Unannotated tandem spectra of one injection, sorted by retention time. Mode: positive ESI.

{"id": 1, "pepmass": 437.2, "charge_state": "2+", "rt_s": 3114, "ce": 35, "msms": {"130.0": 4, "162.0": 5, "179.0": 11, "274.1": 4, "283.6": 5, "299.6": 6, "308.1": 14, "321.1": 10, "326.4": 6, "335.2": 4, "339.4": 5, "354.5": 4, "363.7": 100, "372.7": 89, "391.1": 16, "399.7": 14, "419.3": 15, "420.3": 4, "428.2": 49, "428.8": 5, "453.0": 4, "566.3": 22}}

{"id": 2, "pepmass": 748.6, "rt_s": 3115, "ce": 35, "msms": {"341.3": 46, "422.2": 34, "423.2": 29, "447.8": 40, "449.4": 57, "515.0": 35, "524.2": 35, "549.9": 38, "568.4": 27, "575.5": 42, "583.7": 38, "615.4": 64, "628.3": 100, "648.0": 33, "685.1": 30, "686.3": 42, "691.5": 24, "704.6": 70, "710.4": 58, "720.7": 22, "730.7": 44, "733.2": 68}}

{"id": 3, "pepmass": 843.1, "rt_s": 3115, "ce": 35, "msms": {"307.0": 7, "308.1": 11, "339.2": 19, "340.2": 37, "364.3": 14, "474.3": 18, "532.6": 14, "588.2": 41, "708.4": 24, "711.7": 46, "754.9": 6, "797.1": 100, "798.5": 68, "809.4": 46, "811.2": 16, "825.4": 23, "829.2": 52}}

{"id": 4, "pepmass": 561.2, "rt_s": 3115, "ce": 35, "msms": {"175.1": 8, "207.0": 28, "266.1": 12, "288.2": 5, "309.3": 7, "337.2": 4, "353.2": 5, "363.0": 12, "363.9": 22, "381.4": 4, "398.4": 9, "470.6": 6, "475.2": 5, "486.3": 5, "488.5": 5, "507.7": 4, "515.0": 4, "517.3": 15, "524.6": 6, "542.7": 11, "543.3": 100, "551.4": 8}}

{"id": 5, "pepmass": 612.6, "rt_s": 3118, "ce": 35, "msms": {"215.2": 29, "226.0": 31, "313.0": 19, "334.1": 18, "401.8": 29, "410.4": 40, "430.5": 21, "432.0": 37, "456.0": 26, "471.9": 24, "477.6": 27, "487.4": 40, "490.2": 29, "524.4": 26, "527.3": 27, "536.8": 26, "566.0": 36, "569.1": 17, "573.7": 33, "576.0": 28, "594.5": 100, "595.4": 36}}

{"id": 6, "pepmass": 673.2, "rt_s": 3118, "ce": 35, "msms": {"264.8": 11, "356.5": 13, "364.9": 8, "438.4": 20, "453.5": 5, "473.1": 20, "493.0": 24, "528.4": 15, "541.3": 16, "567.1": 28, "592.0": 20, "611.3": 8, "631.9": 12, "637.3": 13, "642.3": 23, "654.9": 100, "655.6": 7, "662.5": 17, "665.3": 28}}

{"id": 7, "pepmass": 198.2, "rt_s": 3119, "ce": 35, "msms": {"66.8": 22, "68.9": 66, "70.9": 23, "71.9": 16, "79.0": 21, "80.8": 57, "82.9": 100, "84.9": 15, "85.9": 24, "92.9": 45, "94.9": 52, "96.9": 98, "99.9": 34, "106.8": 61, "110.0": 13, "111.0": 37, "114.0": 32, "120.9": 54, "125.0": 23, "128.0": 35, "156.1": 17, "180.1": 31}}

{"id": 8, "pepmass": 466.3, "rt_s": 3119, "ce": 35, "msms": {"137.0": 26, "154.9": 23, "161.6": 27, "179.0": 18, "215.1": 16, "221.2": 23, "241.0": 18, "245.1": 32, "259.1": 37, "269.2": 41, "287.4": 26, "295.2": 100, "317.1": 79, "324.8": 18, "392.1": 28, "404.0": 19, "406.4": 24, "422.1": 39, "425.1": 26, "448.1": 58, "448.9": 20, "456.9": 54}}

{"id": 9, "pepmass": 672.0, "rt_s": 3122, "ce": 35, "msms": {"343.2": 7, "444.4": 100, "474.2": 6, "491.2": 11, "518.1": 12, "524.4": 12, "547.6": 11, "564.6": 12, "585.3": 14, "609.2": 17, "614.7": 8, "623.3": 39, "625.0": 3, "626.9": 9, "628.3": 19, "633.3": 9, "636.3": 3, "653.2": 31, "654.4": 31}}

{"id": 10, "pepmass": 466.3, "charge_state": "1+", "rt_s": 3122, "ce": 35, "msms": {"136.8": 30, "240.8": 19, "251.1": 21, "258.7": 34, "263.1": 11, "281.1": 50, "285.2": 11, "287.3": 25, "295.0": 100, "299.1": 29, "317.0": 62, "322.3": 16, "363.1": 17, "368.1": 12, "370.0": 26, "406.1": 18, "421.1": 34, "422.4": 56, "423.2": 14, "425.1": 12, "448.1": 89, "457.5": 18}}

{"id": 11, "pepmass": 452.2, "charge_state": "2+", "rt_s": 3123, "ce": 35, "msms": {"186.9": 28, "241.2": 19, "246.4": 16, "253.1": 14, "272.4": 10, "284.8": 11, "307.4": 27, "308.2": 62, "349.2": 17, "364.2": 16, "381.3": 13, "387.6": 26, "389.2": 15, "398.9": 30, "407.3": 25, "434.3": 87, "435.5": 16, "467.4": 39, "564.2": 18, "596.2": 100, "630.2": 15, "774.2": 20}}

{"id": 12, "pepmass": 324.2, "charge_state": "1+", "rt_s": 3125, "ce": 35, "msms": {"212.0": 4, "268.1": 100}}

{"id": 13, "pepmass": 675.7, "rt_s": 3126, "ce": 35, "msms": {"349.4": 18, "417.4": 9, "457.3": 28, "458.3": 23, "475.4": 51, "496.4": 20, "529.4": 9, "533.2": 46, "555.7": 26, "566.2": 34, "582.4": 15, "586.1": 23, "614.9": 24, "629.0": 9, "635.7": 100, "637.2": 8, "639.1": 65, "643.1": 9, "657.1": 11, "658.2": 24}}

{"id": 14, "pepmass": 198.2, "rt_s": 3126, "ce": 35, "msms": {"66.9": 16, "68.9": 46, "71.9": 24, "78.9": 30, "80.9": 46, "82.9": 95, "85.9": 28, "92.9": 47, "95.0": 43, "96.9": 100, "100.0": 43, "106.9": 53, "108.9": 21, "111.0": 33, "114.0": 45, "121.0": 52, "124.9": 23, "128.1": 30, "135.1": 14, "156.1": 15, "163.1": 23, "180.0": 40}}

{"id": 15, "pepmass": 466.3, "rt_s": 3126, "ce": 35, "msms": {"137.1": 15, "154.9": 12, "206.6": 16, "221.2": 22, "240.9": 31, "258.7": 33, "281.2": 13, "295.1": 24, "307.2": 11, "316.7": 25, "341.3": 18, "378.2": 16, "384.8": 15, "406.4": 17, "409.3": 14, "420.8": 57, "422.2": 100, "423.4": 33, "430.8": 17, "448.2": 26, "449.2": 67, "457.3": 17}}

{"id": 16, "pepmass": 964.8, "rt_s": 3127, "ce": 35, "msms": {"279.0": 7, "291.3": 5, "297.3": 15, "323.3": 11, "324.1": 9, "327.2": 8, "339.2": 14, "457.0": 5, "461.2": 48, "463.1": 12, "487.5": 5, "657.3": 10, "739.5": 7, "765.2": 9, "802.9": 16, "835.2": 30, "918.9": 16, "920.8": 9, "928.8": 20, "944.9": 5, "946.0": 100, "949.4": 44}}

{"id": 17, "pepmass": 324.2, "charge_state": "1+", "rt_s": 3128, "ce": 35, "msms": {"212.1": 4, "268.1": 100}}

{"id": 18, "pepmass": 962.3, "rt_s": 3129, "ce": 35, "msms": {"291.3": 68, "308.1": 32, "323.3": 100, "461.1": 90, "481.3": 6, "487.1": 42, "615.4": 24, "654.4": 45, "744.7": 34, "770.7": 12, "789.7": 8, "801.0": 7, "812.0": 23, "869.1": 40, "926.4": 14, "932.3": 44, "944.3": 8}}

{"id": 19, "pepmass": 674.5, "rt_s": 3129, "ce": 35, "msms": {"269.3": 11, "291.7": 32, "379.1": 25, "391.3": 8, "421.8": 8, "459.3": 10, "489.3": 59, "533.8": 51, "552.2": 40, "559.6": 38, "576.9": 25, "583.5": 34, "611.2": 20, "612.5": 11, "626.2": 21, "629.1": 21, "631.3": 37, "638.4": 15, "642.1": 15, "655.8": 100, "656.8": 64, "674.8": 25}}

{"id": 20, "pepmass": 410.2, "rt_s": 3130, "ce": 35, "msms": {"213.1": 10, "217.1": 6, "230.9": 58, "286.3": 6, "312.4": 5, "315.3": 8, "320.0": 6, "336.5": 19, "337.4": 15, "345.1": 7, "348.1": 7, "355.3": 6, "366.6": 8, "369.2": 14, "372.8": 7, "374.3": 15, "375.2": 6, "378.3": 5, "382.3": 5, "392.0": 40, "393.1": 100, "400.8": 8}}

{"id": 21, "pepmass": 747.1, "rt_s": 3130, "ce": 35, "msms": {"337.0": 17, "369.2": 13, "430.1": 10, "501.0": 13, "533.5": 12, "548.1": 13, "548.8": 63, "550.1": 21, "567.4": 31, "578.0": 14, "579.7": 15, "599.1": 40, "625.5": 16, "626.4": 45, "656.8": 29, "663.7": 14, "664.6": 100, "689.6": 13, "701.1": 24, "702.3": 19, "711.0": 23, "729.6": 27}}

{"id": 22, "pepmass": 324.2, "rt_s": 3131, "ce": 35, "msms": {"212.0": 4, "268.1": 100}}

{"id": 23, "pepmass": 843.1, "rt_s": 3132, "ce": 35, "msms": {"295.2": 31, "360.9": 15, "361.7": 17, "396.8": 11, "432.0": 13, "485.9": 34, "516.4": 24, "543.1": 13, "577.8": 18, "651.2": 26, "695.8": 34, "717.0": 40, "764.2": 37, "768.6": 24, "797.5": 23, "798.6": 11, "801.8": 56, "804.9": 18, "807.0": 40, "816.8": 32, "825.4": 100, "843.5": 10}}

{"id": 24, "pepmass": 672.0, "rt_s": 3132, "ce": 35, "msms": {"326.4": 18, "441.1": 43, "443.9": 50, "449.4": 22, "455.3": 27, "485.6": 44, "494.9": 34, "506.3": 61, "533.4": 20, "591.1": 18, "606.3": 57, "614.7": 83, "622.0": 20, "623.6": 17, "625.1": 26, "627.4": 97, "639.7": 41, "651.3": 22, "653.3": 100, "654.1": 89, "656.2": 62, "659.9": 39}}

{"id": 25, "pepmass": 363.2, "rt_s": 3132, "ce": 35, "msms": {"122.8": 7, "139.0": 7, "145.0": 11, "168.9": 41, "177.0": 99, "205.0": 8, "217.3": 8, "273.0": 18, "291.1": 7, "299.2": 36, "304.9": 9, "317.2": 15, "318.9": 7, "319.5": 7, "320.4": 9, "321.7": 13, "324.7": 7, "327.1": 24, "335.1": 9, "342.4": 7, "345.1": 100, "362.8": 8}}

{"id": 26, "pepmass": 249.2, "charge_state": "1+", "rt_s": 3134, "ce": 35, "msms": {"100.8": 8, "114.9": 30, "116.9": 15, "132.9": 3, "159.0": 4, "173.0": 100, "174.9": 10, "187.0": 2, "189.1": 5, "193.1": 3, "203.2": 4, "207.9": 3, "219.1": 2, "221.1": 5, "231.1": 25, "240.4": 2}}

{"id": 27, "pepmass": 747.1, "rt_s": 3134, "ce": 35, "msms": {"322.1": 17, "484.5": 6, "515.3": 10, "523.1": 21, "548.1": 16, "566.3": 18, "621.4": 18, "626.0": 27, "644.4": 34, "666.9": 36, "671.4": 37, "673.3": 38, "688.5": 7, "692.3": 40, "693.3": 21, "701.2": 9, "703.1": 39, "703.8": 11, "710.2": 8, "727.1": 25, "728.4": 100, "729.1": 13}}

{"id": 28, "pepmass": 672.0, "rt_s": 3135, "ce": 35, "msms": {"308.6": 31, "333.3": 25, "376.0": 13, "441.6": 13, "489.1": 35, "506.4": 23, "510.5": 14, "521.0": 14, "550.2": 23, "595.0": 19, "597.8": 22, "610.6": 21, "627.3": 37, "628.3": 25, "629.6": 16, "635.3": 36, "636.0": 26, "641.6": 21, "647.5": 15, "653.0": 100, "654.2": 58, "655.6": 30}}

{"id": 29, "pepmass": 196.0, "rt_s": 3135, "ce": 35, "msms": {"80.9": 8, "84.1": 3, "109.9": 3, "111.0": 5, "122.1": 3, "122.9": 5, "134.0": 4, "135.9": 7, "137.3": 4, "138.0": 26, "139.0": 23, "149.1": 4, "149.9": 7, "150.8": 3, "152.1": 3, "153.0": 3, "154.8": 100, "161.1": 4, "168.0": 16, "175.5": 10, "178.1": 60, "184.3": 8}}

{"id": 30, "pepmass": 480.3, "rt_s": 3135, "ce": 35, "msms": {"164.0": 2, "247.1": 2, "252.1": 3, "273.0": 2, "291.0": 2, "299.3": 2, "309.1": 7, "317.1": 4, "359.5": 3, "377.5": 3, "399.5": 3, "417.2": 3, "419.3": 4, "435.4": 14, "437.2": 6, "444.0": 4, "458.6": 3, "460.8": 3, "462.3": 9, "463.3": 100}}

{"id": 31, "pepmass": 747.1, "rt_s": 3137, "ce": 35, "msms": {"229.2": 32, "322.1": 22, "367.1": 54, "372.1": 24, "397.2": 19, "455.1": 22, "472.6": 46, "481.4": 31, "487.8": 34, "501.0": 27, "512.3": 28, "613.0": 28, "649.0": 19, "658.3": 21, "663.3": 32, "683.6": 20, "705.5": 33, "706.8": 18, "718.1": 56, "723.3": 47, "724.3": 89, "728.7": 100}}

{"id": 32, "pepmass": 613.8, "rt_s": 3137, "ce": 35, "msms": {"347.7": 34, "388.4": 32, "439.6": 34, "452.8": 40, "466.5": 34, "467.4": 51, "476.3": 28, "490.0": 65, "492.4": 62, "502.0": 44, "519.9": 59, "520.9": 25, "521.7": 25, "525.4": 73, "548.2": 42, "551.4": 60, "554.1": 44, "595.4": 100, "596.2": 43, "603.6": 62, "605.4": 29, "613.6": 49}}

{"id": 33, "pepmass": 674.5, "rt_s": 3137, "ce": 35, "msms": {"198.5": 27, "290.2": 14, "467.4": 13, "488.7": 25, "511.1": 53, "520.6": 45, "526.8": 28, "540.6": 26, "561.2": 39, "600.8": 99, "601.5": 14, "627.8": 19, "628.9": 29, "635.5": 19, "638.4": 100, "639.2": 20, "640.6": 25, "642.9": 13, "652.3": 53, "656.4": 74, "657.1": 77, "666.2": 89}}

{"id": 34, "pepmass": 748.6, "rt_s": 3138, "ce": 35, "msms": {"263.3": 13, "456.9": 29, "481.9": 18, "565.3": 17, "586.2": 50, "587.3": 32, "619.5": 23, "640.0": 85, "643.1": 32, "646.8": 56, "650.1": 60, "658.9": 37, "669.0": 68, "701.6": 30, "710.0": 20, "712.1": 100, "713.0": 16, "720.4": 15, "729.2": 14, "730.4": 84, "731.1": 51, "738.6": 37}}

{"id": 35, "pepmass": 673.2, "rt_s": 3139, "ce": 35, "msms": {"194.2": 61, "275.2": 54, "295.4": 37, "403.1": 45, "411.4": 34, "427.5": 39, "444.3": 36, "445.1": 47, "452.2": 39, "525.4": 38, "527.1": 48, "558.8": 55, "564.9": 93, "577.3": 77, "610.0": 43, "618.6": 70, "629.3": 74, "649.5": 100, "652.9": 58, "655.4": 85, "656.3": 52, "658.2": 49}}

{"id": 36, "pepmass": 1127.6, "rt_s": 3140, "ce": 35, "msms": {"599.2": 15, "864.0": 15, "870.9": 7, "1028.9": 13, "1067.3": 100, "1081.1": 12, "1083.2": 25, "1119.1": 32, "1127.8": 35}}

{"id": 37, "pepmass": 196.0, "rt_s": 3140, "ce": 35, "msms": {"72.1": 4, "90.4": 4, "95.0": 6, "118.9": 4, "130.0": 4, "133.8": 4, "136.7": 5, "137.9": 6, "138.9": 20, "150.0": 27, "151.8": 16, "152.9": 5, "154.8": 100, "160.3": 7, "165.1": 5, "165.9": 16, "167.0": 5, "168.0": 23, "175.3": 20, "178.0": 68, "179.2": 5, "184.3": 22}}

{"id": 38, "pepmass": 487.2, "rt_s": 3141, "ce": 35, "msms": {"216.1": 18, "255.3": 9, "267.3": 9, "287.2": 6, "291.2": 8, "311.2": 8, "347.4": 7, "353.0": 7, "355.2": 23, "384.3": 11, "427.0": 22, "428.6": 6, "431.1": 11, "436.5": 11, "440.2": 12, "441.2": 14, "443.3": 12, "448.6": 21, "451.2": 33, "469.2": 100, "470.6": 12, "472.4": 9}}

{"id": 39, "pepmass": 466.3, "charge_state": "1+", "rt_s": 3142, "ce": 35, "msms": {"188.0": 16, "204.1": 12, "209.1": 10, "250.2": 22, "258.7": 24, "259.8": 18, "287.2": 52, "288.1": 50, "295.2": 27, "296.1": 13, "313.1": 14, "317.5": 17, "389.6": 14, "393.2": 11, "405.3": 22, "413.5": 9, "417.6": 36, "421.0": 18, "449.0": 100, "450.1": 24, "457.3": 12, "458.2": 27}}

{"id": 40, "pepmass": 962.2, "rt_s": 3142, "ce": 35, "msms": {"290.9": 10, "308.2": 32, "323.1": 47, "461.2": 100, "487.1": 15, "489.3": 35, "499.4": 95, "513.4": 17, "519.3": 65, "799.9": 26, "865.1": 66, "897.8": 19, "921.1": 35, "923.9": 22, "927.7": 30, "929.8": 18, "938.0": 93, "943.3": 28, "947.7": 37, "962.4": 17}}

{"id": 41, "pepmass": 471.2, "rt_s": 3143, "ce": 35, "msms": {"170.8": 8, "191.1": 9, "203.2": 25, "260.0": 12, "275.2": 13, "289.2": 16, "297.0": 10, "317.3": 36, "333.0": 31, "335.2": 90, "339.2": 100, "340.2": 9, "341.3": 16, "345.2": 9, "381.2": 14, "395.0": 11, "411.4": 12, "424.2": 12, "425.3": 15, "430.0": 12, "435.3": 11, "453.2": 65}}

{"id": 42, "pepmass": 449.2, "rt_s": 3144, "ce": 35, "msms": {"143.9": 19, "193.2": 20, "245.3": 13, "262.3": 12, "268.1": 26, "284.8": 24, "287.3": 47, "312.9": 15, "327.2": 22, "361.0": 23, "368.0": 15, "372.9": 20, "375.3": 38, "377.1": 21, "386.2": 19, "389.1": 16, "393.5": 11, "395.1": 33, "401.3": 16, "413.1": 31, "431.1": 100, "439.9": 11}}

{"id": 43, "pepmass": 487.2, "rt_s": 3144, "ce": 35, "msms": {"203.2": 37, "213.0": 18, "237.3": 20, "286.1": 25, "291.3": 24, "355.2": 100, "362.5": 18, "368.7": 25, "384.2": 27, "400.1": 40, "441.2": 29, "451.1": 39, "454.1": 29, "456.1": 21, "457.4": 18, "458.2": 25, "460.0": 23, "464.3": 30, "465.2": 23, "467.4": 32, "469.5": 93, "470.5": 28}}

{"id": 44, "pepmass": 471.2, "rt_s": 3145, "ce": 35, "msms": {"184.0": 8, "203.0": 21, "214.9": 9, "228.0": 10, "228.9": 13, "275.1": 31, "287.4": 8, "289.0": 29, "317.2": 39, "333.2": 26, "335.1": 91, "339.3": 100, "340.3": 12, "350.4": 8, "365.2": 9, "381.1": 9, "417.8": 10, "433.4": 8, "435.3": 7, "453.2": 35, "455.1": 11, "460.3": 7}}

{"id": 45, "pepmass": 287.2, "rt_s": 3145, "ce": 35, "msms": {"82.9": 5, "122.9": 3, "126.9": 3, "137.0": 4, "147.1": 6, "149.0": 5, "161.0": 6, "173.0": 100, "174.9": 5, "176.9": 4, "179.0": 13, "187.1": 4, "192.9": 3, "197.1": 4, "205.0": 5, "215.2": 14, "221.1": 6, "233.1": 33, "244.8": 3, "251.1": 65, "257.0": 4, "269.1": 43}}

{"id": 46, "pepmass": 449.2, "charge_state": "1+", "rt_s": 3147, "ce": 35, "msms": {"251.1": 19, "253.1": 21, "287.2": 100, "291.3": 19, "301.0": 19, "316.0": 36, "324.4": 22, "329.5": 20, "343.5": 31, "350.2": 38, "359.4": 20, "371.1": 35, "372.5": 23, "377.1": 18, "378.6": 29, "391.2": 60, "395.1": 56, "405.3": 19, "413.2": 64, "431.2": 83, "432.8": 33, "439.0": 25}}

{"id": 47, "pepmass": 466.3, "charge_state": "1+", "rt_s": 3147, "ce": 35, "msms": {"144.6": 11, "173.0": 17, "201.2": 11, "215.1": 15, "251.0": 10, "252.2": 30, "257.0": 10, "258.1": 20, "260.0": 11, "269.1": 13, "270.0": 38, "287.1": 67, "288.2": 100, "294.8": 36, "296.0": 32, "317.4": 10, "318.2": 19, "378.3": 11, "381.7": 14, "409.2": 22, "423.2": 14, "449.2": 56}}

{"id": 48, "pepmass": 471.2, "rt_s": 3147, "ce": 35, "msms": {"141.0": 5, "155.7": 7, "196.8": 5, "203.1": 17, "227.0": 5, "237.0": 6, "275.2": 44, "283.4": 4, "289.1": 24, "311.3": 8, "317.1": 58, "333.1": 44, "335.1": 77, "339.2": 100, "381.0": 20, "396.3": 6, "403.0": 5, "423.5": 4, "427.1": 4, "435.2": 10, "452.6": 11, "453.3": 33}}

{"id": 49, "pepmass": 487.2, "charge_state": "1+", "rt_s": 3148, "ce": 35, "msms": {"200.8": 12, "255.2": 19, "283.2": 21, "285.0": 13, "319.3": 11, "341.5": 27, "355.2": 100, "364.3": 26, "368.7": 13, "384.1": 11, "395.0": 14, "407.0": 13, "413.1": 26, "427.0": 12, "441.3": 26, "445.3": 20, "451.1": 28, "465.6": 19, "468.6": 54, "469.4": 62, "475.4": 36, "478.1": 16}}

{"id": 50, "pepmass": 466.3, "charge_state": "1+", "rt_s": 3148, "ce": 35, "msms": {"135.0": 5, "137.1": 6, "173.1": 27, "175.0": 6, "177.0": 5, "186.9": 5, "203.1": 6, "215.1": 8, "221.1": 9, "233.1": 19, "241.1": 6, "251.1": 23, "257.0": 10, "258.8": 22, "269.0": 23, "281.1": 13, "287.0": 100, "295.0": 37, "298.9": 7, "316.9": 16, "334.2": 6, "448.8": 10}}

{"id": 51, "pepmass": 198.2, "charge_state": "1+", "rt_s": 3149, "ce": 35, "msms": {"66.8": 16, "68.9": 57, "71.9": 25, "78.8": 34, "80.9": 70, "82.9": 88, "85.9": 18, "92.9": 46, "94.9": 54, "96.9": 100, "99.9": 48, "107.0": 62, "108.9": 17, "111.0": 44, "114.0": 45, "121.0": 56, "125.0": 25, "128.0": 38, "135.0": 23, "157.0": 17, "163.1": 22, "180.0": 50}}

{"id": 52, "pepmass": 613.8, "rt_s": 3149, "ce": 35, "msms": {"185.8": 11, "330.2": 11, "351.0": 15, "441.2": 21, "451.0": 17, "453.4": 13, "462.1": 19, "478.8": 25, "481.6": 14, "484.4": 13, "493.1": 11, "501.1": 10, "502.3": 12, "513.7": 11, "550.1": 42, "554.0": 11, "567.3": 10, "577.3": 18, "582.3": 13, "593.2": 11, "595.5": 100, "596.4": 13}}

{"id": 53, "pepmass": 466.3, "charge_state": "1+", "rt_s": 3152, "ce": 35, "msms": {"137.1": 6, "154.9": 9, "173.0": 21, "175.0": 7, "177.0": 6, "179.0": 11, "194.9": 5, "197.1": 6, "221.2": 5, "233.1": 8, "239.1": 5, "240.9": 5, "251.1": 28, "257.0": 20, "258.3": 5, "259.0": 13, "269.1": 13, "281.1": 5, "287.1": 100, "295.0": 32, "317.0": 20, "448.8": 8}}

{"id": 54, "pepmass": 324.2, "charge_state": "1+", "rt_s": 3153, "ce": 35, "msms": {"212.0": 3, "268.1": 100}}

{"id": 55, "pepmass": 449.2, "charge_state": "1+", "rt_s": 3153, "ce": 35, "msms": {"166.8": 19, "184.9": 12, "222.3": 16, "236.2": 12, "285.1": 15, "293.3": 15, "293.9": 11, "372.0": 11, "387.2": 15, "391.0": 13, "392.1": 51, "396.1": 11, "405.1": 38, "408.7": 17, "409.4": 11, "412.3": 22, "414.5": 11, "421.4": 32, "432.1": 100, "433.0": 15, "436.5": 14, "441.5": 13}}

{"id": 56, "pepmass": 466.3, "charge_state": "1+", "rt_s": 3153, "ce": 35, "msms": {"180.2": 24, "193.4": 22, "244.0": 62, "244.7": 31, "288.0": 57, "292.9": 34, "295.0": 33, "297.0": 20, "328.4": 28, "336.2": 23, "391.4": 36, "394.2": 29, "402.4": 100, "409.3": 23, "423.0": 65, "424.0": 49, "431.9": 36, "436.8": 34, "447.6": 57, "450.4": 50, "451.4": 26, "459.0": 43}}

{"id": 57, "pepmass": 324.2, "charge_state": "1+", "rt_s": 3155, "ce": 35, "msms": {"212.0": 4, "268.1": 100}}

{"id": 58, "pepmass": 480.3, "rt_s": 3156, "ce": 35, "msms": {"164.9": 2, "211.2": 2, "272.8": 4, "351.3": 8, "359.3": 3, "376.3": 2, "377.2": 6, "401.3": 3, "406.4": 2, "417.2": 3, "435.2": 19, "437.2": 9, "453.4": 3, "462.6": 14, "463.4": 100}}

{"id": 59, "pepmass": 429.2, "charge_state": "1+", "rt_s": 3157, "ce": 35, "msms": {"130.0": 4, "145.0": 8, "163.0": 10, "181.1": 100, "230.9": 6, "285.2": 7, "295.2": 4, "297.1": 4, "317.4": 4, "326.9": 5, "335.3": 5, "355.4": 9, "356.2": 6, "364.5": 19, "371.2": 5, "375.3": 7, "383.1": 7, "391.6": 7, "393.1": 20, "410.5": 26, "411.2": 33, "420.3": 4}}

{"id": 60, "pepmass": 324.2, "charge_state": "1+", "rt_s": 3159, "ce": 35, "msms": {"212.0": 3, "268.1": 100}}

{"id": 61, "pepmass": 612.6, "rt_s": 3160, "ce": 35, "msms": {"280.3": 17, "292.1": 20, "299.2": 43, "299.9": 20, "306.9": 15, "355.3": 18, "365.3": 21, "438.0": 22, "459.2": 22, "462.4": 25, "465.4": 30, "469.5": 22, "470.1": 15, "491.4": 100, "531.0": 18, "549.1": 54, "550.3": 23, "551.6": 23, "568.0": 16, "594.3": 59, "595.3": 38, "612.8": 16}}

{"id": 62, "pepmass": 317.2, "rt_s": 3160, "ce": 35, "msms": {"94.9": 3, "135.1": 11, "137.0": 53, "149.0": 3, "152.9": 6, "154.9": 24, "165.1": 28, "167.1": 6, "177.0": 3, "191.2": 3, "195.0": 8, "221.0": 7, "233.1": 20, "245.1": 8, "251.1": 6, "257.2": 5, "263.1": 25, "269.3": 3, "275.7": 3, "281.2": 51, "287.1": 4, "299.1": 100}}

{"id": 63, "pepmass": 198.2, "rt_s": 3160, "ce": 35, "msms": {"66.8": 21, "68.8": 41, "71.9": 30, "78.9": 25, "80.9": 42, "82.2": 18, "82.9": 100, "86.0": 16, "92.9": 39, "95.0": 49, "96.8": 86, "100.0": 30, "107.0": 61, "111.0": 34, "114.0": 28, "120.9": 60, "123.0": 15, "125.0": 31, "128.0": 29, "139.0": 12, "156.2": 22, "180.0": 44}}

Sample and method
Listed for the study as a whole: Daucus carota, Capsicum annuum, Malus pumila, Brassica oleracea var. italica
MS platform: LTQ-FT (Thermo Fisher Scientific)
Sample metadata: isolate: KDRI2022_SE62_KP003; organism: Daucus carota; tissue: root
Study: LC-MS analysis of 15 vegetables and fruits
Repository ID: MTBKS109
